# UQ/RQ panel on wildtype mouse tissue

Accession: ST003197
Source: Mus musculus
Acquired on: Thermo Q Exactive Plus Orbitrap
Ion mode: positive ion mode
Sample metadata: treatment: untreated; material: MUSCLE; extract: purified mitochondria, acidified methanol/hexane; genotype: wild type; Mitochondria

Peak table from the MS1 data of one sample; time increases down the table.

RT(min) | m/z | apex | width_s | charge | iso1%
0.05 | 812.511 | 1.7e4 | 2 | - | -
0.07 | 812.520 | 1.8e4 | 1 | - | -
0.18 | 846.620 | 1.5e4 | 9 | - | -
0.24 | 812.515 | 2.0e4 | 13 | - | -
0.28 | 846.620 | 1.4e4 | 10 | - | -
0.29 | 752.532 | 1.4e4 | 17 | 1 | 53
0.36 | 812.516 | 1.8e4 | 5 | - | -
0.38 | 652.246 | 1.5e4 | 2 | - | -
0.39 | 682.424 | 2.0e4 | 1 | - | -
0.39 | 659.751 | 1.9e4 | 1 | - | -
0.39 | 630.399 | 1.7e4 | 3 | - | -
0.39 | 645.076 | 1.7e4 | 2 | - | -
0.39 | 726.259 | 1.4e4 | 2 | - | -
0.39 | 691.037 | 1.5e4 | 2 | - | -
0.39 | 699.843 | 1.4e4 | 2 | - | -
0.39 | 708.848 | 1.4e4 | 2 | - | -
0.39 | 673.424 | 1.5e4 | 2 | - | -
0.39 | 656.013 | 1.4e4 | 2 | - | -
0.40 | 664.821 | 1.7e4 | 2 | - | -
0.40 | 837.539 | 1.7e4 | 6 | - | -
0.40 | 708.645 | 1.6e4 | 2 | - | -
0.40 | 812.515 | 1.8e4 | 2 | - | -
0.40 | 673.629 | 1.4e4 | 1 | - | -
0.41 | 606.383 | 1.5e4 | 1 | - | -
0.41 | 721.141 | 6.4e4 | 2 | 1 | 28
0.41 | 733.168 | 3.7e4 | 2 | 1 | 38
0.41 | 757.130 | 1.5e4 | 1 | - | -
0.42 | 735.149 | 3.6e4 | 1 | - | -
0.42 | 692.200 | 2.5e4 | 1 | - | -
0.42 | 674.186 | 2.2e4 | 3 | - | -
0.42 | 657.118 | 1.6e4 | 1 | - | -
0.42 | 765.200 | 2.8e4 | 2 | - | -
0.42 | 680.262 | 2.4e4 | 2 | - | -
0.42 | 687.165 | 4.3e4 | 1 | - | -
0.42 | 738.441 | 2.0e4 | 1 | 2 | 72
0.42 | 648.235 | 2.0e4 | 2 | - | -
0.42 | 730.298 | 1.7e4 | 1 | - | -
0.42 | 995.304 | 1.6e4 | 4 | - | -
0.42 | 736.167 | 1.5e4 | 1 | - | -
0.42 | 606.872 | 1.4e4 | 3 | 2 | 56
0.43 | 694.426 | 2.9e4 | 2 | 2 | 72
0.43 | 731.180 | 2.9e4 | 1 | - | -
0.43 | 921.206 | 2.8e4 | 1 | - | -
0.43 | 913.235 | 2.6e4 | 1 | - | -
0.43 | 716.433 | 2.4e4 | 1 | 2 | 74
0.43 | 923.199 | 2.0e4 | 1 | - | -
0.43 | 837.183 | 1.8e4 | 1 | - | -
0.43 | 650.900 | 1.7e4 | 2 | - | -
0.43 | 909.226 | 1.7e4 | 1 | - | -
0.43 | 747.157 | 1.6e4 | 1 | - | -
0.43 | 672.914 | 1.6e4 | 2 | - | -
0.43 | 763.127 | 1.5e4 | 1 | - | -
0.43 | 769.192 | 7.5e4 | 1 | 1 | 31
0.43 | 759.172 | 5.6e4 | 2 | - | -
0.43 | 915.224 | 5.1e4 | 1 | 1 | 41
0.43 | 742.155 | 3.6e4 | 1 | - | -
0.43 | 734.158 | 3.2e4 | 2 | - | -
0.43 | 775.136 | 3.0e4 | 1 | - | -
0.43 | 628.385 | 2.7e4 | 2 | 2 | 71
0.43 | 906.267 | 2.2e4 | 4 | - | -
0.43 | 777.136 | 2.1e4 | 1 | - | -
0.43 | 751.182 | 6.0e4 | 1 | - | -
0.43 | 623.673 | 2.8e4 | 3 | 2 | 88
0.43 | 760.462 | 1.7e4 | 2 | 2 | 79
0.43 | 688.200 | 1.6e4 | 3 | - | -
0.43 | 666.015 | 1.4e4 | 2 | - | -
0.43 | 762.163 | 1.4e4 | 1 | - | -
0.43 | 800.740 | 5.0e4 | 3 | - | -
0.43 | 868.252 | 3.3e4 | 2 | - | -
0.43 | 715.205 | 2.3e4 | 2 | - | -
0.44 | 872.258 | 7.5e4 | 3 | - | -
0.44 | 606.188 | 5.5e4 | 2 | 2 | 50
0.44 | 752.167 | 4.0e4 | 3 | - | -
0.44 | 955.288 | 3.5e4 | 3 | 1 | 90
0.44 | 835.235 | 3.0e4 | 3 | 1 | 55
0.44 | 935.231 | 2.0e4 | 1 | - | -
0.44 | 946.274 | 2.0e4 | 1 | 2 | 91
0.44 | 678.212 | 1.6e4 | 3 | - | -
0.44 | 686.703 | 4.6e4 | 3 | - | -
0.44 | 855.253 | 4.3e4 | 3 | - | -
0.44 | 713.701 | 4.3e4 | 2 | 1 | 26
0.44 | 866.770 | 3.4e4 | 2 | 1 | 44
0.44 | 696.721 | 3.2e4 | 2 | - | -
0.44 | 604.668 | 2.8e4 | 2 | - | -
0.44 | 945.288 | 2.0e4 | 3 | - | -
0.44 | 961.302 | 1.8e4 | 3 | - | -
0.44 | 643.407 | 1.6e4 | 2 | 2 | 68
0.44 | 875.273 | 7.2e4 | 3 | 2 | 59
0.44 | 695.707 | 7.1e4 | 3 | - | -
0.44 | 857.270 | 6.0e4 | 4 | 1 | 42
0.44 | 881.255 | 5.5e4 | 4 | - | -
0.44 | 798.234 | 5.2e4 | 3 | - | -
0.44 | 856.244 | 4.6e4 | 4 | 2 | 54
0.44 | 886.269 | 4.5e4 | 3 | 1 | 79
0.44 | 883.761 | 4.4e4 | 3 | - | -
0.44 | 905.284 | 3.3e4 | 4 | - | -
0.44 | 954.303 | 3.0e4 | 2 | - | -
0.44 | 964.292 | 2.7e4 | 3 | 2 | 64
0.44 | 611.091 | 2.4e4 | 2 | - | -
0.44 | 603.680 | 2.3e4 | 2 | - | -
0.44 | 617.164 | 1.9e4 | 1 | - | -
0.44 | 808.256 | 1.9e4 | 4 | - | -
0.44 | 828.548 | 1.5e4 | 2 | - | -
0.44 | 866.282 | 7.4e4 | 3 | - | -
0.44 | 703.693 | 7.1e4 | 1 | - | -
0.44 | 882.280 | 6.8e4 | 3 | - | -
0.44 | 774.242 | 6.0e4 | 3 | 2 | 60
0.44 | 874.756 | 5.3e4 | 2 | 1 | 80
0.44 | 701.703 | 5.2e4 | 4 | - | -
0.44 | 880.345 | 5.0e4 | 3 | - | -
0.44 | 806.304 | 4.1e4 | 1 | - | -
0.44 | 637.185 | 3.8e4 | 3 | - | -
0.44 | 767.728 | 3.8e4 | 3 | 1 | 42
0.44 | 971.301 | 3.3e4 | 2 | 2 | 68
0.44 | 755.173 | 3.1e4 | 3 | 1 | 52
0.44 | 962.290 | 3.1e4 | 2 | 2 | 93
0.44 | 680.269 | 2.7e4 | 3 | - | -
0.44 | 956.795 | 2.6e4 | 4 | - | -
0.44 | 787.612 | 2.3e4 | 1 | - | -
0.44 | 700.719 | 2.3e4 | 3 | - | -
0.44 | 936.285 | 1.8e4 | 2 | - | -
0.44 | 937.265 | 1.7e4 | 2 | - | -
0.44 | 879.765 | 1.7e4 | 2 | - | -
0.44 | 781.238 | 1.6e4 | 3 | 2 | 74
0.44 | 871.766 | 1.6e4 | 2 | - | -
0.45 | 702.713 | 7.0e4 | 4 | - | -
0.45 | 893.363 | 5.2e4 | 3 | - | -
0.45 | 609.089 | 5.2e4 | 5 | - | -
0.45 | 782.231 | 5.1e4 | 3 | 2 | 68
0.45 | 899.282 | 4.2e4 | 3 | - | -
0.45 | 799.752 | 3.8e4 | 3 | - | -
0.45 | 697.213 | 3.6e4 | 2 | - | -
0.45 | 777.252 | 3.1e4 | 1 | - | -
0.45 | 857.757 | 3.0e4 | 3 | - | -
0.45 | 884.752 | 3.0e4 | 4 | - | -
0.45 | 807.739 | 2.7e4 | 4 | - | -
0.45 | 963.803 | 2.6e4 | 2 | - | -
0.45 | 765.227 | 2.3e4 | 2 | - | -
0.45 | 672.409 | 2.1e4 | 1 | - | -
0.45 | 953.282 | 2.0e4 | 2 | 2 | 142
0.45 | 677.189 | 1.9e4 | 2 | - | -
0.45 | 978.304 | 1.9e4 | 2 | - | -
0.45 | 945.793 | 1.9e4 | 2 | - | -
0.45 | 852.278 | 1.7e4 | 2 | - | -
0.45 | 684.705 | 1.5e4 | 4 | - | -
0.45 | 890.268 | 7.5e4 | 3 | 1 | 74
0.45 | 619.195 | 7.2e4 | 3 | - | -
0.45 | 612.686 | 7.0e4 | 4 | - | -
0.45 | 713.244 | 6.5e4 | 1 | - | -
0.45 | 843.292 | 6.3e4 | 3 | - | -
0.45 | 775.244 | 6.3e4 | 3 | - | -
0.45 | 807.256 | 5.6e4 | 4 | - | -
0.45 | 790.258 | 5.3e4 | 4 | - | -
0.45 | 872.735 | 4.9e4 | 1 | - | -
0.45 | 775.725 | 4.6e4 | 3 | - | -
0.45 | 790.542 | 4.4e4 | 2 | - | -
0.45 | 611.173 | 3.8e4 | 3 | - | -
0.45 | 865.754 | 3.7e4 | 3 | - | -
0.45 | 881.768 | 3.6e4 | 4 | - | -
0.45 | 864.769 | 3.5e4 | 3 | - | -
0.45 | 790.748 | 3.4e4 | 2 | - | -
0.45 | 630.680 | 3.3e4 | 3 | - | -
0.45 | 889.781 | 3.3e4 | 3 | - | -
0.45 | 744.228 | 2.9e4 | 2 | - | -
0.45 | 820.311 | 2.8e4 | 3 | - | -
0.45 | 766.721 | 2.3e4 | 3 | - | -
0.45 | 855.761 | 2.2e4 | 4 | - | -
0.45 | 848.758 | 2.1e4 | 3 | - | -
0.45 | 827.280 | 2.0e4 | 2 | - | -
0.45 | 714.704 | 1.8e4 | 2 | - | -
0.45 | 760.216 | 1.7e4 | 2 | - | -
0.45 | 617.173 | 1.6e4 | 2 | 1 | 58
0.45 | 818.595 | 1.6e4 | 8 | - | -
0.45 | 935.250 | 1.6e4 | 1 | - | -
0.45 | 969.801 | 1.5e4 | 2 | 2 | 156
0.45 | 764.525 | 1.4e4 | 1 | - | -
0.45 | 897.299 | 7.1e4 | 3 | - | -
0.45 | 690.287 | 6.9e4 | 1 | - | -
0.45 | 882.777 | 4.8e4 | 2 | - | -
0.45 | 706.203 | 4.2e4 | 3 | - | -
0.45 | 801.239 | 3.7e4 | 3 | - | -
0.45 | 709.720 | 3.7e4 | 3 | - | -
0.45 | 884.273 | 3.5e4 | 2 | - | -
0.45 | 757.250 | 3.0e4 | 1 | - | -
0.45 | 863.258 | 2.9e4 | 3 | 2 | 79
0.45 | 880.774 | 2.3e4 | 3 | - | -
0.45 | 677.699 | 2.0e4 | 3 | 2 | 90
0.45 | 758.721 | 2.0e4 | 3 | - | -
0.45 | 938.785 | 1.9e4 | 2 | - | -
0.45 | 638.187 | 1.7e4 | 1 | - | -
0.45 | 764.538 | 1.7e4 | 2 | - | -
0.45 | 725.729 | 2.4e4 | 2 | - | -
0.45 | 858.282 | 2.2e4 | 2 | - | -
0.45 | 685.694 | 2.1e4 | 4 | - | -
0.45 | 762.177 | 1.9e4 | 2 | - | -
0.46 | 890.771 | 4.6e4 | 3 | - | -
0.46 | 798.741 | 2.9e4 | 4 | - | -
0.46 | 805.170 | 1.6e4 | 1 | - | -
0.46 | 610.092 | 1.4e4 | 3 | - | -
0.46 | 694.694 | 5.7e4 | 4 | - | -
0.46 | 785.724 | 2.1e4 | 1 | - | -
0.46 | 956.291 | 1.5e4 | 1 | - | -
0.46 | 605.553 | 3.2e4 | 4 | - | -
0.46 | 725.736 | 2.5e4 | 1 | - | -
0.46 | 728.233 | 1.9e4 | 2 | - | -
0.46 | 734.152 | 1.7e4 | 1 | - | -
0.46 | 972.307 | 1.5e4 | 1 | - | -
0.47 | 811.593 | 3.4e4 | 3 | - | -
0.47 | 757.232 | 3.0e4 | 1 | - | -
0.47 | 716.547 | 1.9e4 | 3 | - | -
0.47 | 611.673 | 1.5e4 | 4 | - | -
0.47 | 886.762 | 6.0e4 | 3 | 1 | 64
0.47 | 813.684 | 5.3e4 | 4 | - | -
0.47 | 775.235 | 4.4e4 | 1 | - | -
0.47 | 759.573 | 3.9e4 | 4 | - | -
0.47 | 752.537 | 2.0e4 | 1 | - | -
0.47 | 810.268 | 1.7e4 | 3 | - | -
0.47 | 702.527 | 1.7e4 | 4 | - | -
0.47 | 941.781 | 1.6e4 | 2 | - | -
0.47 | 721.713 | 1.4e4 | 2 | - | -
0.47 | 790.564 | 4.4e4 | 1 | - | -
0.47 | 732.552 | 4.2e4 | 4 | 1 | 47
0.47 | 648.186 | 3.3e4 | 2 | - | -
0.47 | 812.517 | 3.0e4 | 4 | - | -
0.47 | 860.757 | 2.6e4 | 1 | - | -
0.47 | 714.276 | 2.4e4 | 2 | - | -
0.47 | 838.319 | 2.0e4 | 3 | - | -
0.47 | 648.385 | 1.5e4 | 1 | - | -
0.47 | 732.318 | 5.4e4 | 2 | - | -
0.47 | 874.733 | 5.0e4 | 1 | - | -
0.47 | 787.591 | 4.9e4 | 3 | - | -
0.47 | 858.701 | 4.3e4 | 3 | 1 | 45
0.47 | 914.761 | 3.4e4 | 3 | 1 | 60
0.47 | 870.694 | 3.4e4 | 3 | 1 | 57
0.47 | 844.679 | 3.2e4 | 2 | 1 | 48
0.47 | 749.522 | 2.1e4 | 1 | - | -
0.47 | 750.541 | 2.1e4 | 3 | - | -
0.47 | 728.563 | 2.0e4 | 2 | - | -
0.47 | 720.577 | 1.9e4 | 3 | - | -
0.47 | 708.490 | 1.8e4 | 2 | - | -
0.47 | 768.556 | 1.8e4 | 2 | - | -
0.47 | 628.512 | 1.7e4 | 2 | - | -
0.48 | 810.596 | 7.6e4 | 4 | - | -
0.48 | 926.760 | 5.7e4 | 3 | 1 | 61
0.48 | 832.583 | 4.2e4 | 3 | 1 | 60
0.48 | 746.583 | 3.5e4 | 4 | - | -
0.48 | 898.748 | 2.6e4 | 3 | - | -
0.48 | 978.795 | 2.5e4 | 4 | - | -
0.48 | 912.776 | 2.4e4 | 3 | - | -
0.48 | 730.568 | 2.4e4 | 4 | - | -
0.48 | 872.542 | 2.3e4 | 1 | - | -
0.48 | 778.550 | 1.9e4 | 3 | - | -
0.48 | 687.271 | 1.6e4 | 1 | - | -
0.48 | 916.569 | 1.6e4 | 1 | - | -
0.48 | 960.596 | 1.6e4 | 1 | - | -
0.48 | 824.484 | 1.6e4 | 2 | - | -
0.48 | 837.563 | 1.5e4 | 1 | - | -
0.48 | 706.538 | 1.4e4 | 2 | - | -
0.48 | 609.202 | 4.1e4 | 2 | - | -
0.48 | 836.625 | 3.9e4 | 1 | - | -
0.48 | 828.524 | 3.8e4 | 3 | - | -
0.48 | 952.778 | 2.8e4 | 1 | - | -
0.48 | 973.319 | 2.6e4 | 3 | - | -
0.48 | 780.453 | 2.1e4 | 2 | - | -
0.48 | 813.515 | 2.0e4 | 2 | - | -
0.48 | 651.535 | 1.8e4 | 3 | - | -
0.48 | 776.571 | 1.5e4 | 2 | - | -
0.48 | 826.267 | 1.5e4 | 1 | - | -
0.48 | 740.452 | 4.5e4 | 1 | - | -
0.48 | 648.378 | 3.3e4 | 1 | - | -
0.48 | 739.155 | 3.1e4 | 1 | - | -
0.48 | 992.353 | 2.8e4 | 4 | - | -
0.48 | 788.182 | 2.6e4 | 1 | - | -
0.48 | 940.777 | 2.1e4 | 3 | - | -
0.48 | 784.481 | 2.1e4 | 1 | - | -
0.48 | 640.248 | 2.0e4 | 1 | - | -
0.48 | 608.217 | 1.9e4 | 1 | - | -
0.48 | 937.280 | 1.9e4 | 1 | - | -
0.48 | 631.200 | 5.2e4 | 2 | - | -
0.48 | 638.196 | 4.5e4 | 1 | - | -
0.48 | 704.136 | 4.3e4 | 1 | - | -
0.48 | 619.691 | 3.7e4 | 4 | - | -
0.48 | 626.232 | 3.3e4 | 2 | - | -
0.48 | 654.262 | 3.1e4 | 2 | 1 | 30
0.48 | 727.719 | 3.1e4 | 3 | - | -
0.48 | 888.273 | 3.0e4 | 2 | 2 | 110
0.48 | 604.354 | 2.6e4 | 1 | - | -
0.48 | 637.689 | 2.2e4 | 4 | - | -
0.48 | 657.369 | 2.2e4 | 1 | - | -
0.48 | 954.313 | 2.2e4 | 1 | - | -
0.48 | 600.830 | 1.7e4 | 1 | - | -
0.49 | 803.161 | 7.5e4 | 1 | 1 | 27
0.49 | 733.221 | 6.8e4 | 1 | 2 | 55
0.49 | 710.706 | 6.7e4 | 4 | - | -
0.49 | 718.727 | 6.0e4 | 4 | - | -
0.49 | 773.182 | 5.7e4 | 4 | - | -
0.49 | 751.219 | 4.4e4 | 3 | - | -
0.49 | 627.679 | 3.8e4 | 3 | - | -
0.49 | 717.710 | 3.7e4 | 3 | - | -
0.49 | 875.292 | 3.2e4 | 1 | - | -
0.49 | 814.252 | 3.1e4 | 1 | - | -
0.49 | 734.248 | 3.1e4 | 1 | - | -
0.49 | 708.211 | 3.1e4 | 1 | 2 | 70
0.49 | 897.775 | 2.9e4 | 3 | - | -
0.49 | 622.245 | 2.8e4 | 1 | - | -
0.49 | 669.148 | 2.7e4 | 1 | - | -
0.49 | 900.284 | 2.0e4 | 1 | - | -
0.49 | 876.277 | 1.8e4 | 1 | - | -
0.49 | 616.687 | 1.7e4 | 1 | - | -
0.49 | 692.703 | 1.5e4 | 1 | - | -
0.49 | 749.537 | 1.5e4 | 1 | - | -
0.49 | 722.232 | 6.8e4 | 1 | - | -
0.49 | 812.272 | 4.6e4 | 4 | - | -
0.49 | 613.345 | 3.1e4 | 1 | - | -
0.49 | 643.698 | 2.6e4 | 1 | - | -
0.49 | 732.739 | 2.3e4 | 1 | - | -
0.49 | 752.175 | 1.9e4 | 2 | - | -
0.49 | 770.199 | 1.7e4 | 1 | - | -
0.49 | 716.721 | 1.4e4 | 1 | - | -
0.49 | 657.718 | 5.9e4 | 1 | - | -
0.49 | 706.230 | 3.2e4 | 1 | - | -
0.49 | 641.704 | 2.3e4 | 1 | - | -
0.49 | 724.723 | 2.2e4 | 1 | - | -
0.49 | 679.729 | 4.7e4 | 1 | - | -
0.49 | 728.257 | 2.9e4 | 1 | - | -
0.50 | 821.290 | 7.0e4 | 1 | - | -
0.50 | 606.688 | 6.7e4 | 1 | - | -
0.50 | 725.734 | 5.5e4 | 1 | - | -
0.50 | 806.282 | 5.1e4 | 3 | - | -
0.50 | 747.747 | 3.5e4 | 1 | - | -
0.50 | 644.705 | 7.0e4 | 1 | - | -
0.50 | 922.352 | 6.2e4 | 2 | - | -
0.50 | 651.238 | 6.0e4 | 1 | - | -
0.50 | 665.457 | 2.2e4 | 4 | - | -
0.50 | 869.324 | 6.7e4 | 1 | - | -
0.50 | 978.851 | 6.4e4 | 0 | - | -
0.50 | 748.760 | 5.9e4 | 1 | - | -
0.50 | 866.302 | 5.7e4 | 1 | - | -
0.50 | 756.760 | 5.1e4 | 1 | - | -
0.50 | 850.817 | 5.0e4 | 0 | - | -
0.50 | 653.225 | 3.8e4 | 1 | - | -
0.50 | 617.728 | 7.4e4 | 1 | - | -
0.50 | 920.861 | 7.1e4 | 1 | - | -
0.50 | 671.277 | 6.5e4 | 1 | - | -
0.50 | 863.303 | 6.2e4 | 1 | - | -
0.50 | 745.271 | 5.3e4 | 1 | - | -
0.50 | 779.789 | 4.1e4 | 1 | - | -
0.50 | 639.733 | 3.6e4 | 1 | - | -
0.50 | 689.766 | 7.4e4 | 0 | - | -
0.50 | 758.803 | 6.9e4 | 1 | - | -
0.50 | 995.382 | 6.7e4 | 2 | - | -
0.50 | 819.821 | 6.5e4 | 1 | - | -
0.50 | 898.844 | 6.2e4 | 1 | - | -
0.50 | 937.868 | 6.2e4 | 1 | 2 | 181
0.50 | 655.259 | 3.6e4 | 2 | - | -
0.51 | 826.828 | 5.1e4 | 1 | - | -
0.51 | 774.217 | 6.5e4 | 1 | - | -
0.51 | 648.258 | 5.1e4 | 1 | - | -
0.51 | 774.324 | 7.3e4 | 2 | 2 | 101
0.51 | 732.327 | 6.1e4 | 1 | - | -
0.51 | 989.396 | 6.0e4 | 1 | - | -
0.51 | 714.893 | 5.7e4 | 1 | - | -
0.51 | 988.398 | 5.5e4 | 1 | - | -
0.51 | 728.783 | 7.3e4 | 2 | - | -
0.51 | 945.879 | 6.2e4 | 1 | 2 | 89
0.51 | 768.326 | 5.3e4 | 1 | - | -
0.51 | 761.282 | 4.9e4 | 1 | - | -
0.51 | 610.230 | 3.1e4 | 2 | - | -
0.52 | 826.310 | 4.5e4 | 1 | - | -
0.52 | 622.714 | 5.3e4 | 2 | - | -
0.52 | 666.237 | 4.9e4 | 1 | - | -
0.52 | 625.716 | 4.5e4 | 1 | - | -
0.52 | 741.769 | 4.3e4 | 1 | - | -
0.52 | 637.340 | 4.1e4 | 2 | - | -
0.52 | 764.219 | 7.2e4 | 1 | - | -
0.52 | 676.232 | 5.9e4 | 1 | - | -
0.52 | 609.734 | 4.5e4 | 1 | - | -
0.52 | 927.357 | 6.5e4 | 1 | - | -
0.52 | 975.812 | 5.5e4 | 1 | - | -
0.52 | 935.353 | 4.9e4 | 1 | - | -
0.52 | 857.833 | 4.3e4 | 1 | - | -
0.52 | 688.761 | 3.6e4 | 1 | - | -
0.52 | 660.243 | 3.4e4 | 1 | - | -
0.52 | 637.221 | 2.4e4 | 1 | - | -
0.52 | 664.227 | 4.2e4 | 1 | - | -
0.52 | 635.147 | 3.5e4 | 1 | - | -
0.52 | 891.340 | 3.4e4 | 1 | - | -
0.52 | 736.933 | 3.3e4 | 1 | - | -
0.52 | 668.745 | 2.4e4 | 1 | - | -
0.53 | 777.211 | 4.8e4 | 1 | - | -
0.53 | 834.597 | 4.4e4 | 1 | - | -
0.53 | 904.350 | 3.8e4 | 1 | - | -
0.53 | 652.410 | 3.3e4 | 2 | - | -
0.53 | 703.244 | 3.0e4 | 1 | - | -
0.53 | 676.724 | 2.2e4 | 1 | - | -
0.53 | 675.732 | 6.0e4 | 1 | - | -
0.53 | 940.368 | 3.4e4 | 1 | - | -
0.53 | 691.181 | 3.2e4 | 1 | - | -
0.53 | 649.155 | 2.8e4 | 1 | - | -
0.53 | 653.242 | 2.8e4 | 1 | - | -
